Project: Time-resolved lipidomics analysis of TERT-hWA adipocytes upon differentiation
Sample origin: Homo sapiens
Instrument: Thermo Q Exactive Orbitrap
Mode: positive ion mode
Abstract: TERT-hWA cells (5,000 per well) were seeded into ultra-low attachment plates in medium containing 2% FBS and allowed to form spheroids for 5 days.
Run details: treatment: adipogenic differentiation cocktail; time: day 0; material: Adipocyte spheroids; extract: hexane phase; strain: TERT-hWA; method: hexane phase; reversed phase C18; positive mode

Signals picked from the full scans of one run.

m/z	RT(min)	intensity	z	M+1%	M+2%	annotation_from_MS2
773.6067	15.94	1.5e6	1	54	16
796.6827	15.94	9.4e5	1	52	17
733.6139	15.94	3.9e5	1	58	-
846.2940	16.03	5.2e5	-	-	-
847.2947	16.03	5.0e5	1	75	42
799.5075	16.08	4.3e5	1	59	24
778.5782	16.08	4.2e5	1	53	17
783.5336	16.08	3.3e5	1	64	20
980.2798	16.30	2.5e5	1	94	95
529.4627	16.43	5.0e5	1	43	-
669.5443	16.43	3.8e5	1	42	-
664.5887	16.48	2.2e5	1	43	-
672.6278	16.97	1.7e6	1	46	11
650.6459	16.97	1.2e6	1	49	12	Cer 42:1;O2, C42H83NO3 [M+H]+
836.6563	17.14	5.1e5	1	63	-
1054.2985	17.14	2.1e5	1	95	107
940.6825	17.19	3.5e5	1	71	19
926.6671	17.24	1.3e7	1	69	25
931.6221	17.24	8.1e6	1	68	23
947.5958	17.24	4.2e6	1	69	30
954.6978	17.24	3.6e6	1	71	27
1010.7610	17.24	3.2e5	1	66	-
735.6297	17.33	2.3e5	1	48	-
1012.6953	17.37	4.2e5	1	69	26
1003.6593	17.55	2.3e5	1	85	-
982.7300	17.68	3.1e5	1	70	27
885.6742	17.68	2.9e5	1	67	-
880.7188	17.68	2.4e5	1	70	-
982.7300	18.44	7.2e5	1	76	27
255.0591	18.75	3.0e5	-	-	-
982.7300	18.93	4.1e5	1	78	-
987.6853	18.93	2.2e5	1	74	-
1072.7408	19.15	1.9e6	1	81	34
1077.6959	19.15	9.4e5	1	92	36
1093.6699	19.15	5.7e5	1	83	38
1100.7714	19.15	4.2e5	1	80	33
731.5982	19.20	3.0e5	1	61	-
1128.8040	19.28	2.4e5	1	86	-
1149.7331	19.28	2.3e5	1	69	44
1130.8188	19.42	9.7e5	1	78	34
705.5836	19.64	2.3e5	1	40	-
393.2994	19.77	3.2e5	-	-	-
877.7265	19.82	2.3e5	1	59	-
634.8771	19.86	4.4e5	-	-	-
922.7870	19.99	2.2e5	1	56	-
955.7734	20.21	3.2e5	1	68	21	C61H104NaO6+
950.8186	20.21	3.1e5	1	68	-	TG 58:7, C61H104O6 [M+NH4]+
702.8645	20.30	3.2e5	-	-	-
945.7319	20.35	2.1e5	1	69	30
929.7579	20.39	5.7e5	1	64	-	C59H102NaO6+
924.8025	20.39	5.5e5	1	62	-	TG 56:6, C59H102O6 [M+NH4]+
905.7568	20.57	5.5e5	1	57	17
898.7872	20.57	2.8e5	1	62	-
900.8015	20.61	8.9e5	1	63	27
848.7700	20.66	7.7e5	1	58	18	TG 50:2, C53H98O6 [M+NH4]+
770.8518	20.66	2.5e5	-	-	-
760.8231	20.66	2.4e5	-	-	-
829.7988	20.70	7.3e7	1	55	16
834.7535	20.70	2.1e7	1	55	16
828.7924	20.70	4.6e6	-	-	-
857.8291	20.70	4.2e6	1	58	19
850.7274	20.70	3.9e6	1	57	21
833.7474	20.70	1.3e6	-	-	-
913.8918	20.70	9.6e5	1	57	18
902.7415	20.70	5.9e5	1	70	-
570.5473	20.70	4.8e5	1	47	-
885.8605	20.70	4.5e5	1	64	-
899.8766	20.70	4.5e5	1	64	20
871.8467	20.70	2.8e5	1	70	-
945.8821	20.70	2.7e5	1	48	-
874.7855	20.74	1.4e6	1	62	21
843.8132	20.74	5.1e5	1	61	-
856.8233	20.74	2.7e5	-	-	-
849.7211	20.74	2.6e5	-	-	-
879.7414	20.79	5.2e5	1	59	19
822.7549	20.79	3.4e5	1	59	19	TG 48:1, C51H96O6 [M+NH4]+
730.5841	20.84	2.7e5	1	49	-
854.7293	20.88	2.3e5	1	36	-
735.5395	20.88	2.2e5	1	59	-
862.7867	21.15	2.8e5	1	65	20
867.7424	21.15	2.1e5	1	66	-
429.2409	21.24	5.5e5	-	-	-
569.4341	21.29	5.3e5	-	-	-
952.8343	21.42	2.7e5	1	70	35
957.7897	21.42	2.3e5	1	70	-
907.7738	21.46	2.6e6	1	60	21	C57H104NaO6+
923.7475	21.46	6.9e5	1	63	28
930.8487	21.46	2.1e5	1	71	-
902.8184	21.51	3.5e6	1	67	22	TG 54:3, C57H104O6 [M+NH4]+
931.7739	21.51	2.9e5	1	60	-
926.8182	21.55	3.3e5	1	66	-	TG 56:5, C59H104O6 [M+NH4]+
876.8029	21.64	3.3e6	1	62	19	TG 52:2, C55H102O6 [M+NH4]+
881.7581	21.64	2.3e6	1	63	20	C55H102O6 [M+Na]+
897.7320	21.64	5.8e5	1	58	24
692.8358	21.77	2.8e5	-	-	-
850.7871	21.86	1.7e6	1	62	20
855.7424	21.86	1.3e6	1	66	20
871.7163	21.86	3.3e5	1	59	-
824.7709	22.08	3.1e5	1	57	-
255.0590	22.08	3.0e5	-	-	-
829.7276	22.08	2.7e5	1	54	-
570.4373	22.13	2.1e5	-	-	-
890.8184	22.17	2.9e5	1	64	23	TG 53:2, C56H104O6 [M+NH4]+
895.7736	22.17	2.4e5	1	49	-
869.7580	22.39	2.0e5	1	72	-
864.8029	22.48	2.7e5	1	63	-
430.9145	22.57	1.5e6	-	-	-
556.8609	22.57	4.6e5	-	-	-
369.3521	22.62	8.4e7	1	30	4
675.6787	22.62	1.7e7	1	48	11
391.2848	22.62	1.1e7	1	26	3
680.6339	22.62	2.1e6	1	52	14
1026.9966	22.62	1.6e6	1	75	32
674.6724	22.62	1.1e6	-	-	-
419.3163	22.62	7.5e5	1	31	-	C26H43O4+
386.3785	22.62	5.9e5	1	31	-
283.2635	22.62	4.7e5	1	20	23	C18H35O2+
624.8483	22.62	3.9e5	-	-	-
410.8568	22.62	2.9e5	-	-	-
696.6075	22.62	2.7e5	1	47	-
257.2266	22.62	2.5e5	-	-	-
342.8691	22.62	2.3e5	-	-	-
363.2532	22.62	2.1e5	-	-	-
287.2735	22.62	2.1e5	-	-	-
546.8321	22.62	2.1e5	-	-	-
904.8336	22.66	3.4e6	1	64	20	TG 54:2, C57H106O6 [M+NH4]+
362.9267	22.66	1.7e6	1	9	-
498.9021	22.66	1.0e6	-	-	-
371.3161	22.66	8.9e5	-	-	-	C22H43O4+
369.3766	22.66	5.8e5	-	-	-
369.3713	22.66	3.0e5	-	-	-
447.3474	22.66	3.0e5	1	42	-
297.2426	22.66	2.9e5	-	-	-
703.7097	22.66	2.4e5	1	61	-
478.8446	22.66	2.4e5	-	-	-
838.7874	22.66	2.3e5	1	45	-
412.8538	22.66	2.3e5	-	-	-
566.8896	22.71	6.2e5	-	-	-
909.7890	22.71	6.2e5	1	64	21
361.2225	22.71	4.2e5	-	-	-	Tributyl citrate, C18H32O7 [M+H]+
930.8491	22.71	2.2e5	1	64	-
354.2856	22.84	4.7e5	-	-	-
464.3744	22.84	2.5e5	-	-	-
878.8182	22.89	2.2e6	1	63	21	TG 52:1, C55H104O6 [M+NH4]+
883.7736	22.89	9.8e5	1	59	19	C55H104O6 [M+Na]+
393.2982	23.07	3.3e5	-	-	-
852.8030	23.15	3.7e5	1	61	26
857.7584	23.15	2.4e5	1	61	-
429.2410	23.38	5.3e5	-	-	-
570.4374	23.42	2.1e5	1	24	-
569.4342	23.73	5.2e5	-	-	-
911.8055	23.82	2.3e5	1	60	-
906.8528	23.86	3.2e5	1	59	22	TG 54:1, C57H108O6 [M+NH4]+
267.1958	26.96	2.9e5	-	-	-
548.5048	27.05	3.9e6	1	39	8	C35H66NO3+
492.4420	27.09	2.0e5	-	-	-
289.2741	27.22	2.7e5	-	-	-
314.1471	27.27	6.8e5	-	-	-
350.3269	27.27	4.0e5	-	-	-	C19H44NO4+
262.9130	27.27	2.0e5	-	-	-
369.1255	27.31	7.0e5	-	-	-	C21H22O4P+
526.4325	27.31	4.4e5	-	-	-	C27H60NO8+
614.4847	27.31	2.3e5	-	-	-
327.0784	27.36	1.3e6	1	20	-
329.0054	27.44	2.7e6	-	-	-
277.1287	27.44	5.5e5	-	-	-	C12H21O7+
378.2492	27.49	3.7e5	-	-	-
328.0119	27.49	3.1e5	-	-	-
313.1438	27.53	3.2e6	-	-	-	C19H20O4 [M+H]+
284.9615	27.53	1.5e6	-	-	-	C6H12Cl3O4P [M+H]+
280.1628	27.53	1.3e6	-	-	-
259.1908	27.53	5.1e5	-	-	-
545.3401	27.53	3.9e5	-	-	-
393.2899	27.53	2.4e5	-	-	-
288.9556	27.58	4.8e5	-	-	-
264.2537	27.58	2.4e5	-	-	-
478.3900	27.62	3.2e5	-	-	-
492.4056	27.92	5.5e5	1	35	-	C30H54NO4+
331.2028	27.92	2.5e5	-	-	-
251.0471	27.97	4.5e5	1	18	-
265.2166	28.06	2.1e5	-	-	-
540.4479	28.10	2.3e5	-	-	-
556.4429	28.14	2.4e5	-	-	-
279.1595	28.19	7.1e6	-	-	-	C16H23O4+
251.1857	28.19	6.5e5	-	-	-	C12H27O5+
255.1595	28.19	3.2e5	1	17	-
275.2585	28.23	2.8e5	1	18	-
286.9585	28.28	1.4e6	-	-	-
331.0025	28.32	8.9e5	-	-	-
424.3639	28.32	3.8e5	-	-	-
273.1850	28.32	3.5e5	-	-	-
438.3796	28.63	6.0e5	-	-	-	C23H52NO6+
570.4587	28.63	3.2e5	-	-	-	C29H64NO9+
308.2799	28.76	3.5e5	-	-	-
399.2298	28.76	3.0e5	-	-	-
394.3533	29.07	5.3e5	-	-	-	C21H48NO5+
272.1860	29.07	2.2e5	-	-	-
287.2220	29.20	4.3e5	-	-	-
330.2196	29.25	2.7e5	-	-	-
318.1915	29.42	2.1e5	-	-	-
304.2486	29.64	7.7e5	-	-	-
271.1461	29.82	4.5e5	-	-	-
330.0089	29.99	2.9e5	-	-	-
313.1929	30.08	5.6e5	-	-	-
271.1156	30.08	2.1e5	-	-	-
267.1724	30.44	3.9e5	-	-	-
327.0085	30.74	2.8e6	-	-	-
269.1364	30.88	2.2e5	-	-	-
251.0005	30.96	2.3e5	-	-	-
425.2154	31.32	2.1e5	-	-	-
291.2533	31.41	2.3e5	-	-	-
554.4634	31.54	3.0e5	-	-	-
414.2703	31.68	1.2e6	-	-	-
441.2983	31.76	3.1e5	-	-	-
348.9905	31.81	2.5e5	-	-	-
553.4601	31.89	7.7e5	-	-	-
383.2046	31.98	7.3e5	-	-	-	C18H32NaO7+
335.1257	32.03	1.2e6	-	-	-
482.4060	32.03	5.4e5	-	-	-	C25H56NO7+
354.8948	32.16	2.8e5	-	-	-
413.2668	32.25	4.3e6	-	-	-
301.1414	32.25	2.4e6	1	18	-
309.2041	32.30	2.6e5	-	-	-
336.1290	32.43	2.6e5	-	-	-
311.9294	32.47	2.3e5	-	-	-
437.8758	32.47	2.0e5	-	-	-
284.9105	32.52	3.5e5	-	-	-
311.1470	32.52	2.3e5	-	-	-
352.8979	32.56	9.2e5	-	-	-
488.8732	32.56	8.4e5	-	-	-
340.9292	32.56	4.9e5	1	17	-
408.9168	32.56	3.7e5	1	20	-
272.9417	32.56	3.7e5	-	-	-
476.9045	32.56	3.4e5	1	19	-
447.9047	32.56	3.3e5	-	-	-
379.9170	32.56	3.3e5	-	-	-
422.8822	32.56	3.2e5	-	-	-
326.3786	32.56	2.9e5	1	25	-
544.8920	32.56	2.9e5	-	-	-
490.8700	32.56	2.7e5	-	-	-
350.9875	32.56	2.4e5	-	-	-
420.8855	32.60	1.1e6	-	-	-
556.8607	32.60	7.1e5	-	-	-
273.1677	32.60	6.3e5	1	12	-
624.8481	32.60	5.8e5	-	-	-
692.8354	32.60	5.4e5	-	-	-
299.1106	32.60	4.7e5	1	11	-
760.8228	32.60	4.5e5	-	-	-
255.0590	32.60	4.0e5	-	-	-
828.8103	32.60	3.2e5	-	-	-
515.8924	32.60	3.1e5	-	-	-
799.8309	32.60	3.0e5	-	-	-
867.8183	32.60	2.8e5	-	-	-
663.8559	32.60	2.7e5	-	-	-
833.8250	32.60	2.7e5	-	-	-
896.7973	32.60	2.7e5	-	-	-
765.8379	32.60	2.7e5	-	-	-
697.8502	32.60	2.7e5	-	-	-
731.8437	32.60	2.3e5	-	-	-
964.7845	32.60	2.2e5	-	-	-
583.8797	32.60	2.1e5	-	-	-
558.8576	32.60	2.0e5	-	-	-
362.9265	32.65	1.8e7	1	6	2
430.9142	32.65	1.8e7	1	7	3
498.9017	32.65	1.2e7	1	8	3
566.8892	32.65	9.2e6	1	9	4
294.9391	32.65	8.6e6	1	5	-
634.8766	32.65	7.3e6	1	11	3
702.8640	32.65	6.3e6	1	11	4
770.8514	32.65	5.1e6	1	13	4
838.8389	32.65	3.9e6	1	13	4
906.8264	32.65	2.7e6	1	14	5
974.8140	32.65	2.1e6	1	15	5
736.8578	32.65	1.5e6	1	11	-
804.8452	32.65	1.5e6	-	-	-
1042.8015	32.65	1.4e6	1	15	-
668.8705	32.65	1.1e6	-	-	-
872.8325	32.65	1.1e6	-	-	-
1110.7893	32.65	1.0e6	1	19	-
940.8201	32.65	8.4e5	1	15	-
1178.7771	32.65	6.6e5	1	22	-
1008.8083	32.65	6.1e5	-	-	-
600.8832	32.65	4.8e5	-	-	-
839.3406	32.65	3.8e5	2	131	-
737.3595	32.65	3.5e5	2	46	-
650.8507	32.65	3.3e5	-	-	-
1144.7834	32.65	3.3e5	-	-	-
703.3658	32.65	3.2e5	-	-	-
873.3345	32.65	3.1e5	-	-	-
744.8449	32.65	2.6e5	-	-	-
907.3278	32.65	2.6e5	2	148	-
941.3219	32.65	2.5e5	-	-	-
846.8264	32.65	2.3e5	-	-	-
778.8388	32.65	2.0e5	-	-	-
635.3782	32.65	2.0e5	-	-	-
378.9006	32.69	7.7e5	-	-	-
300.8956	32.69	7.6e5	-	-	-
446.8882	32.69	7.5e5	-	-	-
368.8830	32.69	6.8e5	-	-	-
436.8708	32.69	6.0e5	-	-	-
514.8759	32.69	5.2e5	-	-	-
504.8587	32.69	4.6e5	-	-	-
310.9130	32.69	4.4e5	-	-	-
324.2172	32.69	4.2e5	-	-	-
582.8633	32.69	4.0e5	-	-	-
572.8462	32.69	3.8e5	-	-	-
351.0996	32.69	3.6e5	1	24	-
640.8338	32.69	3.0e5	-	-	-
708.8210	32.69	2.6e5	-	-	-
812.8323	32.69	2.5e5	-	-	-
786.8257	32.69	2.3e5	-	-	-
718.8382	32.69	2.2e5	-	-	-
776.8075	32.69	2.1e5	-	-	-
271.0332	32.78	2.0e5	-	-	-
